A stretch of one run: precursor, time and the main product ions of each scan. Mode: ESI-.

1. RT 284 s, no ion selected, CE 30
Strong [>10%]	59.015, 88.042, 130.047, 156.980, 174.041
Weak [<10%]	58.031, 70.033, 71.016, 74.008, 86.049, 88.567, 112.038, 114.019, 115.005, 142.975, 170.839, 175.030, 196.021, 216.996, 254.003, 293.988, 424.916

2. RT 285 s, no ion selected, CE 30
Strong [>10%]	59.013, 88.041, 114.020, 115.004, 141.009, 156.984, 174.042, 174.989, 217.021
Weak [<10%]	58.026, 69.002, 78.957, 87.001, 92.930, 94.961, 96.982, 97.022, 102.957, 132.983, 144.992, 159.018, 188.997

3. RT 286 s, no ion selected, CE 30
Strong [>10%]	59.015, 59.550, 70.036, 71.023, 78.959, 86.069, 88.041, 112.980, 115.000, 141.015, 144.995, 156.984, 158.992, 162.410, 172.823, 173.012, 174.037, 174.829, 187.024, 202.981, 217.013, 423.853

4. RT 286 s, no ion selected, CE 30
Strong [>10%]	59.016, 60.013, 78.952, 88.038, 106.439, 112.986, 114.026, 115.005, 122.001, 123.053, 145.014, 156.988, 173.008, 174.031, 188.976, 202.997, 355.958, 378.868, 386.907, 424.936, 803.734
Weak [<10%]	130.502

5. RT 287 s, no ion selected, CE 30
Strong [>10%]	58.033, 59.013, 78.959, 88.040, 112.995, 130.053, 142.953, 144.997, 156.983, 160.975, 161.011, 174.823, 174.991, 189.007, 202.991, 217.034, 294.911, 374.997, 409.890, 424.939
Weak [<10%]	144.679, 151.327

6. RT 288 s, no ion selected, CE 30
Strong [>10%]	59.016, 88.039, 93.046, 94.927, 96.961, 112.035, 112.993, 141.019, 143.021, 156.982, 158.998, 171.005, 172.837, 173.017, 174.990, 176.829, 188.954, 192.048, 202.988, 217.009, 242.945, 285.578

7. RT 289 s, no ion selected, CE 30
Strong [>10%]	59.014, 78.959, 88.036, 92.930, 96.926, 96.963, 102.952, 112.989, 127.002, 141.014, 158.998, 160.976, 164.937, 168.802, 173.025, 174.990, 184.101, 202.990, 206.945, 217.009, 240.978, 424.935

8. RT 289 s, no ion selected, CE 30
Strong [>10%]	59.014, 87.043, 88.027, 102.953, 111.900, 112.988, 119.032, 127.000, 142.967, 145.018, 156.976, 172.988, 173.021, 174.992, 178.980, 180.140, 202.997, 216.998, 420.881
Weak [<10%]	120.253, 133.517, 136.375

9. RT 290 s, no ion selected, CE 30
Strong [>10%]	59.017, 78.958, 88.051, 96.970, 102.951, 112.989, 116.976, 118.925, 145.022, 145.396, 156.990, 168.839, 170.843, 173.010, 174.840, 175.007, 188.992, 202.990, 216.999, 232.985, 416.871, 424.948

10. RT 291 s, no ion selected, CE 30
Strong [>10%]	59.017, 83.024, 101.017, 118.925, 120.033, 127.031, 131.728, 156.984, 159.022, 166.995, 172.829, 173.021, 174.996, 179.047, 202.987, 216.987, 228.967, 336.909, 368.246, 371.933, 416.859, 424.912

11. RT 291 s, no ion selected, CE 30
Strong [>10%]	59.015, 78.959, 85.031, 101.022, 104.957, 112.983, 114.979, 118.042, 119.046, 120.049, 142.979, 144.997, 145.025, 147.025, 148.030, 156.984, 168.833, 172.831, 188.976, 202.999, 211.011, 216.996

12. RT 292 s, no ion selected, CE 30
Strong [>10%]	59.014, 71.018, 78.959, 101.026, 101.057, 102.057, 115.000, 120.045, 142.967, 145.002, 148.035, 156.976, 167.000, 170.835, 172.832, 173.013, 187.996, 190.046, 210.998, 216.999, 416.875, 424.923

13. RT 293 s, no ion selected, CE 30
Strong [>10%]	59.013, 73.028, 92.925, 96.967, 101.015, 102.059, 113.005, 115.002, 116.009, 120.046, 121.024, 128.025, 145.013, 148.042, 156.991, 168.831, 170.840, 172.836, 174.989, 190.054, 217.016, 336.915

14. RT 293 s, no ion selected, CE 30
Strong [>10%]	59.013, 73.028, 96.982, 101.027, 102.054, 115.000, 117.019, 120.051, 128.037, 144.069, 144.945, 145.012, 146.039, 148.043, 166.995, 168.834, 168.980, 188.062, 190.050, 217.006, 416.878, 424.921

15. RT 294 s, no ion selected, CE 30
Strong [>10%]	59.016, 71.010, 73.038, 78.963, 92.053, 100.084, 101.016, 102.060, 115.006, 117.020, 128.038, 141.011, 145.012, 148.032, 156.991, 166.989, 168.842, 173.013, 174.831, 188.050, 216.997, 424.937

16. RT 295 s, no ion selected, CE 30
Strong [>10%]	59.015, 71.011, 73.027, 100.073, 101.024, 102.055, 115.006, 120.046, 128.035, 129.048, 145.011, 156.981, 168.839, 170.841, 172.833, 173.005, 174.999, 188.058, 212.985, 217.007, 416.878, 424.932

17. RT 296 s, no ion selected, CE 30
Strong [>10%]	59.011, 60.020, 67.955, 70.025, 71.011, 78.953, 79.611, 102.052, 112.985, 115.001, 120.046, 128.039, 145.012, 148.048, 170.831, 172.967, 173.014, 190.051, 202.987, 217.017, 336.918, 424.929

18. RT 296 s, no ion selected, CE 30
Strong [>10%]	59.015, 78.956, 88.040, 102.056, 115.007, 119.039, 128.035, 132.864, 141.018, 156.979, 164.959, 168.841, 170.835, 173.013, 174.991, 175.981, 190.065, 192.949, 202.983, 217.001, 336.927, 424.931

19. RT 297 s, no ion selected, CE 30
Strong [>10%]	59.012, 71.050, 78.961, 83.056, 88.040, 94.920, 96.963, 99.044, 101.019, 102.058, 141.011, 146.074, 156.988, 170.830, 173.015, 174.824, 174.999, 187.027, 217.001, 218.113, 336.919, 424.933

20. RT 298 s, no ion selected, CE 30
Strong [>10%]	59.015, 71.014, 71.054, 78.961, 88.037, 92.928, 96.965, 112.978, 114.035, 126.998, 128.030, 142.967, 145.009, 146.084, 156.986, 170.836, 172.829, 173.020, 188.965, 218.102, 336.926, 424.923

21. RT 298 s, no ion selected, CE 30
Strong [>10%]	59.016, 71.018, 71.050, 78.961, 88.043, 96.969, 112.981, 135.033, 146.083, 147.065, 156.980, 170.839, 173.015, 174.997, 189.004, 217.001, 218.109, 286.088, 302.083, 416.883, 424.941, 425.946

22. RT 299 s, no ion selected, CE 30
Strong [>10%]	59.014, 71.046, 78.958, 88.039, 89.045, 96.969, 146.081, 147.079, 156.988, 174.991, 218.104, 240.093, 336.889, 424.920, 425.929, 459.206, 462.855
Weak [<10%]	50.149, 71.007, 71.063, 97.060, 97.977

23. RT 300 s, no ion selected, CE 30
Strong [>10%]	59.012, 71.055, 78.962, 88.040, 96.967, 99.042, 135.031, 145.009, 146.080, 156.981, 174.991, 218.102, 336.911, 424.932
Weak [<10%]	71.015, 87.043, 100.040, 141.026, 170.833, 202.979, 216.994, 282.955

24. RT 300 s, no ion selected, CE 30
Strong [>10%]	59.015, 71.053, 72.943, 78.960, 84.049, 88.044, 96.965, 135.023, 136.029, 145.058, 146.082, 156.974, 159.002, 173.008, 189.000, 217.001, 218.096, 336.914, 416.878, 424.930, 425.915
Weak [<10%]	71.010

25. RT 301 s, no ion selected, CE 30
Strong [>10%]	59.015, 71.047, 78.961, 88.038, 96.964, 99.936, 103.036, 112.981, 114.016, 119.037, 135.027, 141.017, 145.007, 146.083, 156.982, 174.986, 217.014, 297.055, 336.911, 424.946, 425.930, 462.865

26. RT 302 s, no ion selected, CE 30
Strong [>10%]	59.013, 78.958, 86.990, 88.004, 88.039, 96.967, 99.929, 102.956, 104.956, 112.986, 126.991, 134.866, 135.035, 146.079, 156.975, 168.844, 173.014, 174.995, 216.999, 336.917, 424.932, 425.950

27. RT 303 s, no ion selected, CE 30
Strong [>10%]	59.014, 78.961, 88.044, 94.923, 96.969, 127.004, 135.032, 156.981, 174.996, 217.001, 336.918, 424.936
Weak [<10%]	105.011, 144.999, 155.050, 172.992, 188.988, 302.824, 337.909, 425.928, 426.743, 444.125

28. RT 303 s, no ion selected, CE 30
Strong [>10%]	59.016, 78.960, 88.042, 96.965, 112.986, 156.974, 167.924, 170.834, 173.006, 174.988, 186.888, 202.995, 217.006, 275.000, 336.923, 424.930, 446.922
Weak [<10%]	87.010, 92.930, 102.946, 117.100, 118.922

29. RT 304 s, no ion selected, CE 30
Strong [>10%]	59.016, 68.996, 78.958, 79.954, 86.063, 96.020, 96.966, 102.050, 109.065, 112.987, 115.051, 145.011, 154.983, 170.837, 173.008, 202.987, 217.005, 306.081, 336.913, 424.937, 446.932, 462.879

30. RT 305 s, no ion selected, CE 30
Strong [>10%]	59.015, 78.959, 86.058, 96.962, 158.987, 168.827, 170.831, 173.017, 175.013, 202.995, 217.006, 336.921, 365.891, 409.906, 424.924, 446.913, 462.892
Weak [<10%]	101.013, 112.993, 123.385, 141.015, 156.974

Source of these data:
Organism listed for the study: Drosophila melanogaster
Instrument: Waters Xevo QTofMS
Run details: organism: Drosophila melanogaster; sex: male; genotype: wild-type; age: 7 days; strain: w1118
Dataset: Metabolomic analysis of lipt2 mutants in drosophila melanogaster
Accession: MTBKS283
